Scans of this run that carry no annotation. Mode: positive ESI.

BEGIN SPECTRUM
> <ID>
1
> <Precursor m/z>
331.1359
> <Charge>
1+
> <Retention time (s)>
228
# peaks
177.0620 ... 999
128.9824 ... 214
178.0624 ... 124
271.8867 ... 102
273.9743 ... 61
177.1191 ... 44
291.0763 ... 23
END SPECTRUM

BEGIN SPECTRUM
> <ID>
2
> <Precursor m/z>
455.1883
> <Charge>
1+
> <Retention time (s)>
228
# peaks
455.1830 ... 999
82.9432 ... 590
419.8950 ... 533
364.7851 ... 511
343.7773 ... 509
362.9391 ... 280
443.7355 ... 181
184.0419 ... 173
317.2195 ... 147
372.1850 ... 121
453.3405 ... 118
343.8362 ... 64
339.2210 ... 48
END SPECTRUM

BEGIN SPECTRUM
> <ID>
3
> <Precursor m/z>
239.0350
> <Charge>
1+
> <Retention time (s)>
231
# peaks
109.9911 ... 999
84.0450 ... 297
108.9716 ... 254
84.0792 ... 146
152.9154 ... 97
203.8480 ... 95
101.0691 ... 75
153.1568 ... 70
183.0006 ... 64
110.1376 ... 52
98.9730 ... 49
85.0373 ... 35
193.9672 ... 27
110.0343 ... 21
END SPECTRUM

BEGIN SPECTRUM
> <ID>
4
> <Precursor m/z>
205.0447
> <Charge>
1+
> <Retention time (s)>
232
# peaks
103.0127 ... 999
62.9821 ... 409
88.0755 ... 234
147.9343 ... 206
96.9944 ... 162
132.8830 ... 110
123.8710 ... 108
111.9621 ... 81
63.0678 ... 74
141.0220 ... 72
138.9617 ... 69
147.9115 ... 59
89.9375 ... 43
103.0710 ... 39
103.0593 ... 38
190.0662 ... 36
146.9989 ... 27
END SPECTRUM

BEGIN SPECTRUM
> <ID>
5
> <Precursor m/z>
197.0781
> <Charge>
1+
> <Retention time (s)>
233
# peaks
96.9604 ... 999
68.9432 ... 384
138.9648 ... 373
72.9350 ... 322
120.9510 ... 312
123.1149 ... 288
114.9460 ... 233
126.9688 ... 232
84.0809 ... 220
129.0117 ... 211
180.1003 ... 153
138.9466 ... 149
183.1839 ... 82
156.8977 ... 75
97.0030 ... 51
68.9647 ... 42
97.0168 ... 32
182.0977 ... 28
END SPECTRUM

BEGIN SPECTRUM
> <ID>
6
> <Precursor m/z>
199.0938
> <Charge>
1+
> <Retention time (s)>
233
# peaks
62.0609 ... 999
102.0907 ... 839
96.9942 ... 675
113.9637 ... 663
109.0645 ... 360
88.9618 ... 354
137.0230 ... 275
137.9776 ... 267
157.9272 ... 236
146.9189 ... 194
101.9621 ... 156
181.0267 ... 103
128.8955 ... 67
108.9056 ... 57
97.0511 ... 35
101.1052 ... 33
164.7972 ... 32
102.1336 ... 29
END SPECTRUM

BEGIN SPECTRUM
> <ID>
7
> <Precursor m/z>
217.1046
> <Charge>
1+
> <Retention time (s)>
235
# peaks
136.9315 ... 999
146.9108 ... 603
111.0438 ... 550
202.9544 ... 424
116.9300 ... 350
178.9076 ... 348
97.0655 ... 321
155.0666 ... 208
202.0687 ... 135
136.9643 ... 117
137.0002 ... 54
114.0174 ... 46
111.0912 ... 26
END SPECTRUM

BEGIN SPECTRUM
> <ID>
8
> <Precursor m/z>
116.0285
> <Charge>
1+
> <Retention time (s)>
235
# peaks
60.9845 ... 999
90.9027 ... 712
86.0166 ... 651
109.9905 ... 539
75.0027 ... 385
72.9372 ... 257
84.9582 ... 236
70.9578 ... 79
103.0145 ... 70
90.9367 ... 64
86.0670 ... 47
110.0334 ... 43
86.0551 ... 42
72.9676 ... 36
61.0305 ... 36
END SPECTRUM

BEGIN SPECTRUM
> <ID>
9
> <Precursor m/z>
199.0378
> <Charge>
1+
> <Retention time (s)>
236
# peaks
96.9955 ... 999
113.9642 ... 245
101.0171 ... 174
85.0634 ... 171
122.9737 ... 108
123.1180 ... 106
140.9574 ... 98
97.9969 ... 98
72.9385 ... 78
141.1291 ... 68
154.0094 ... 65
62.0550 ... 61
111.9329 ... 59
93.9781 ... 36
128.9104 ... 33
122.9956 ... 32
114.0101 ... 27
END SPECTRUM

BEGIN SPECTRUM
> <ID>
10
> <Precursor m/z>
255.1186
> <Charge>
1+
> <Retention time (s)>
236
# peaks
120.9501 ... 999
156.9030 ... 892
218.8809 ... 556
70.0719 ... 471
110.9901 ... 420
208.9968 ... 402
113.0706 ... 371
178.9940 ... 312
138.9632 ... 304
237.2366 ... 290
255.1204 ... 267
210.1119 ... 253
196.0944 ... 228
154.0254 ... 183
194.0522 ... 182
214.9060 ... 174
74.9302 ... 163
125.0208 ... 158
END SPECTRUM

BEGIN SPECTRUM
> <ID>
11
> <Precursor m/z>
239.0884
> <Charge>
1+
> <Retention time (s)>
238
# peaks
96.9969 ... 999
141.9341 ... 372
239.0885 ... 303
69.0318 ... 198
152.9668 ... 184
137.0702 ... 129
97.0177 ... 127
84.9602 ... 122
163.0246 ... 105
200.2133 ... 85
158.9592 ... 85
180.9920 ... 74
97.0305 ... 61
153.0109 ... 26
185.9892 ... 25
82.0042 ... 24
141.9851 ... 23
END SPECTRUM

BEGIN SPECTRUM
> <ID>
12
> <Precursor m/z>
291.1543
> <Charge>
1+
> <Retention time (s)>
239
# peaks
100.0751 ... 999
144.0640 ... 989
145.0706 ... 985
291.1537 ... 910
158.0770 ... 644
140.9588 ... 516
146.0837 ... 476
103.0123 ... 471
257.1962 ... 398
84.9561 ... 380
140.9680 ... 356
170.0793 ... 342
116.0677 ... 308
173.8666 ... 298
160.8901 ... 280
164.9185 ... 277
126.9462 ... 264
140.0692 ... 233
END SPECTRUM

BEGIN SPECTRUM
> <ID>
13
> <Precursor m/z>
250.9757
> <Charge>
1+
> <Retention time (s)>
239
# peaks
176.1049 ... 999
77.0384 ... 737
146.9648 ... 597
136.9304 ... 574
162.9907 ... 522
84.9577 ... 500
180.0318 ... 381
134.8928 ... 353
120.9536 ... 226
129.8725 ... 226
246.2573 ... 168
112.9650 ... 151
77.9419 ... 115
235.7498 ... 106
77.0622 ... 101
80.9488 ... 92
84.9764 ... 77
234.2352 ... 66
END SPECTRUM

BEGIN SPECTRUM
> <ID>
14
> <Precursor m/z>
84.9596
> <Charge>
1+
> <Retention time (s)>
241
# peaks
75.4908 ... 999
75.5129 ... 117
61.1694 ... 56
75.5309 ... 53
END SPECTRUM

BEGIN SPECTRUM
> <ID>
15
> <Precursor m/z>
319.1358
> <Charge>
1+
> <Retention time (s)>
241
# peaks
319.1331 ... 999
61.0091 ... 490
236.8299 ... 450
86.0584 ... 424
304.1248 ... 373
191.9393 ... 342
113.0169 ... 301
240.9587 ... 200
154.9779 ... 196
165.0663 ... 187
254.9272 ... 187
194.0675 ... 62
221.1168 ... 28
191.9759 ... 27
61.0392 ... 26
304.1946 ... 23
86.1057 ... 20
304.2249 ... 20
END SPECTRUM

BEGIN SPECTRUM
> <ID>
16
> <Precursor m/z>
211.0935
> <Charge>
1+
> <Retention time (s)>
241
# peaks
130.9774 ... 999
120.9505 ... 681
122.9695 ... 546
138.9636 ... 476
138.0539 ... 475
96.9593 ... 440
131.9048 ... 429
152.9800 ... 419
109.0733 ... 377
103.9103 ... 273
124.9558 ... 264
108.9872 ... 170
124.9666 ... 159
124.9930 ... 151
96.9346 ... 123
175.0506 ... 117
122.9927 ... 98
120.9768 ... 88
END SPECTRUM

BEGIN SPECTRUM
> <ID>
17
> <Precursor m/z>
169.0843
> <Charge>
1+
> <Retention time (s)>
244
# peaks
122.9653 ... 999
64.9263 ... 923
129.9347 ... 685
69.0711 ... 641
138.9611 ... 641
94.9644 ... 628
98.9352 ... 602
127.8699 ... 455
124.9881 ... 453
110.0605 ... 393
88.9507 ... 347
89.9046 ... 256
122.9874 ... 210
98.1096 ... 188
83.0441 ... 165
115.0080 ... 117
139.0753 ... 111
64.9482 ... 92
END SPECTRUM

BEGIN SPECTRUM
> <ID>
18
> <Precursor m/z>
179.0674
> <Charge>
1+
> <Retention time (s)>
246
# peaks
120.9527 ... 999
138.9646 ... 717
97.9684 ... 702
123.0428 ... 533
134.9422 ... 416
95.9727 ... 405
81.0673 ... 380
71.0665 ... 311
84.9595 ... 306
86.9075 ... 280
96.9691 ... 150
116.9269 ... 138
119.0481 ... 131
135.0398 ... 78
86.9265 ... 50
134.9770 ... 39
81.0994 ... 31
98.0150 ... 30
END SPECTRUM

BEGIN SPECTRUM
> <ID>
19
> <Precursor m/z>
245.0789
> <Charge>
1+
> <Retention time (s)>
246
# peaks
176.9792 ... 999
96.9950 ... 888
172.8582 ... 773
102.0901 ... 719
135.0981 ... 625
81.0666 ... 578
144.9145 ... 418
142.9164 ... 402
128.0017 ... 392
141.9691 ... 376
116.9193 ... 360
142.9400 ... 108
81.0923 ... 51
172.9084 ... 45
177.0464 ... 36
135.1382 ... 30
97.0442 ... 25
END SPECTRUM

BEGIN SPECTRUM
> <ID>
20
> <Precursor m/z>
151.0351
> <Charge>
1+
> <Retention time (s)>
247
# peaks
68.9821 ... 999
66.0176 ... 623
70.9428 ... 308
104.9563 ... 207
121.0640 ... 190
66.0390 ... 68
111.0724 ... 66
69.0056 ... 63
108.0648 ... 59
104.9805 ... 28
82.0420 ... 23
66.0717 ... 20
END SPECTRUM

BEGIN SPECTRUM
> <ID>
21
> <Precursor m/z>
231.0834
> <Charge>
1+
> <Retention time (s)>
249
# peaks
156.8905 ... 999
114.0621 ... 871
131.0024 ... 648
100.9304 ... 642
133.9215 ... 597
108.9599 ... 438
211.0474 ... 383
112.0756 ... 368
198.1797 ... 324
151.0411 ... 269
192.1307 ... 202
100.9491 ... 128
77.8706 ... 89
142.1176 ... 68
133.9548 ... 41
114.1209 ... 36
108.9813 ... 35
END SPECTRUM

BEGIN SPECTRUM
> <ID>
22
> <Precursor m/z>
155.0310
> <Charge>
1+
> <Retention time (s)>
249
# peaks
72.9858 ... 999
88.9806 ... 646
70.9399 ... 594
79.0521 ... 415
97.0277 ... 399
74.9317 ... 360
69.9480 ... 338
63.0029 ... 311
116.9739 ... 296
79.0608 ... 221
72.9357 ... 200
109.9579 ... 170
60.9855 ... 132
134.8918 ... 129
69.0715 ... 98
117.0990 ... 79
65.0363 ... 77
71.0487 ... 64
END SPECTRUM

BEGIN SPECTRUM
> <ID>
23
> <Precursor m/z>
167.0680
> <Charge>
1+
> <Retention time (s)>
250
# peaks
84.9596 ... 999
85.9624 ... 164
136.0722 ... 145
92.9655 ... 88
104.0586 ... 88
69.0333 ... 87
94.9613 ... 61
112.1422 ... 31
END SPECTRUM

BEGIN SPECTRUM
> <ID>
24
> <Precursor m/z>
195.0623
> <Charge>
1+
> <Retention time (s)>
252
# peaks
118.9211 ... 999
153.9095 ... 839
122.0951 ... 787
85.9434 ... 751
136.9274 ... 745
92.9001 ... 710
84.9603 ... 691
80.9461 ... 546
113.9630 ... 538
167.0661 ... 508
117.0579 ... 229
109.1193 ... 227
72.8975 ... 111
113.9367 ... 109
85.9696 ... 70
84.9870 ... 69
167.1010 ... 57
80.9866 ... 31
END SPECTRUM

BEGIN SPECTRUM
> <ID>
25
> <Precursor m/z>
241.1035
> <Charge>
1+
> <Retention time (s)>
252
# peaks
74.9290 ... 999
76.9278 ... 724
88.9776 ... 599
153.0464 ... 529
138.9646 ... 403
224.1229 ... 332
146.0591 ... 244
183.9802 ... 205
153.0726 ... 78
74.9661 ... 67
89.0066 ... 56
139.0004 ... 44
89.0194 ... 44
76.9676 ... 37
84.0329 ... 29
75.0628 ... 26
END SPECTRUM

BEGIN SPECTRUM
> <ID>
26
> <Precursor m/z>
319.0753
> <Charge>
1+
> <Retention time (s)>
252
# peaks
236.8347 ... 999
159.0287 ... 857
159.0472 ... 705
256.8823 ... 660
163.8521 ... 539
238.8270 ... 452
216.0448 ... 259
225.9986 ... 119
236.8840 ... 114
319.0786 ... 107
194.8388 ... 59
271.8654 ... 56
310.6851 ... 52
236.9193 ... 38
END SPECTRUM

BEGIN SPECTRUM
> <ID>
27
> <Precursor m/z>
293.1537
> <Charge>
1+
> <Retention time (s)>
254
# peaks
234.1144 ... 999
152.0382 ... 953
70.0654 ... 200
236.1098 ... 197
192.8447 ... 142
274.2838 ... 136
169.8761 ... 116
96.9606 ... 90
293.1513 ... 75
235.1162 ... 70
123.0119 ... 52
237.1513 ... 35
204.0456 ... 33
234.1695 ... 27
236.1512 ... 25
274.3231 ... 21
END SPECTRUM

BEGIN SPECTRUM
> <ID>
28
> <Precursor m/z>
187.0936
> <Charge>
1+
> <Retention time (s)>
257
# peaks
98.9527 ... 999
100.9555 ... 521
75.0006 ... 461
126.9674 ... 420
70.9572 ... 331
101.9650 ... 291
73.0638 ... 226
72.0824 ... 223
97.1145 ... 91
97.9201 ... 80
70.9784 ... 63
126.9980 ... 55
68.9848 ... 48
98.9993 ... 47
102.0382 ... 36
END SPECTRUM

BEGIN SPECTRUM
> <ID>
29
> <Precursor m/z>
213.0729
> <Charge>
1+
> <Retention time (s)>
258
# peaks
105.0320 ... 999
62.9299 ... 732
85.9438 ... 718
92.9475 ... 697
140.9158 ... 604
205.9532 ... 576
100.1127 ... 572
103.9115 ... 395
174.9641 ... 269
120.9508 ... 261
204.7809 ... 145
139.0653 ... 95
94.9618 ... 78
62.9609 ... 67
100.1363 ... 65
92.9885 ... 56
66.9199 ... 47
105.0772 ... 45
END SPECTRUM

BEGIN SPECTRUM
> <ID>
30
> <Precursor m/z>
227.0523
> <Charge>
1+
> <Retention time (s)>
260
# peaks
113.9639 ... 999
168.0452 ... 811
152.9028 ... 705
197.8662 ... 409
126.0544 ... 388
213.9516 ... 197
98.9619 ... 183
85.9025 ... 129
152.9408 ... 42
END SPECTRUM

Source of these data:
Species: Homo sapiens
Instrument: 6540 Q-TOF LC/MS
Study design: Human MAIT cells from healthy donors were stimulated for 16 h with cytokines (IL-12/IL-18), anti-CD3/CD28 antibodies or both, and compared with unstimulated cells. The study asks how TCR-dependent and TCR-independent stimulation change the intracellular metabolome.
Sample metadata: treatment: IL-12/IL-18 cytokines; material: MAIT cells (CD161+ TCR Va7.2+), intracellular extract; time: 16 h
Study: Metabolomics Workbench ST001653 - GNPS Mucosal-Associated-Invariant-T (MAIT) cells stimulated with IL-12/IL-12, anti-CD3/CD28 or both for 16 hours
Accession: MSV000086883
